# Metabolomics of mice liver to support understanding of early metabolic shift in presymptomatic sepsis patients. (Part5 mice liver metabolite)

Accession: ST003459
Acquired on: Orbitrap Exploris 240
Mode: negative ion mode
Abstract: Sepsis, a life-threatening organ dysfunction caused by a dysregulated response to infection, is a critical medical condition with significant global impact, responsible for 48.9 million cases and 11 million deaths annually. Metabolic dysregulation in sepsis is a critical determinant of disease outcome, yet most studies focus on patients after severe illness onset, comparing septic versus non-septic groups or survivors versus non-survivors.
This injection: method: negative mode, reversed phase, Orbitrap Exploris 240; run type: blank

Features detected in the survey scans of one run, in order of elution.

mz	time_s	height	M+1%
202.929	484	3.1e4	-
657.718	484	2.3e4	-
187.842	484	2.2e4	-
487.994	485	5.6e4	-
263.866	485	3.2e4	-
464.164	485	2.5e4	-
261.881	485	2.5e4	-
601.323	486	9.2e4	-
309.857	486	4.3e4	-
249.153	486	2.9e4	-
306.908	486	2.5e4	-
382.012	486	9.0e4	-
369.986	486	8.6e4	-
102.934	486	8.1e4	-
191.932	486	4.8e4	-
327.906	486	4.0e4	-
342.854	486	3.7e4	-
793.690	486	3.4e4	-
344.864	486	2.9e4	-
203.074	486	2.9e4	-
394.085	487	6.4e4	-
305.870	487	4.4e4	-
338.023	487	4.3e4	-
404.114	487	4.0e4	-
394.817	487	3.3e4	-
672.780	487	3.1e4	-
673.742	487	2.9e4	-
598.779	487	2.9e4	-
309.173	487	2.4e4	-
620.763	488	9.6e4	-
358.841	488	5.3e4	-
398.887	488	4.4e4	-
297.925	488	4.1e4	-
556.720	488	4.0e4	-
131.944	488	2.9e4	-
411.305	488	9.8e4	-
190.934	488	7.2e4	-
357.922	488	3.9e4	-
556.228	488	3.5e4	-
302.874	488	3.5e4	-
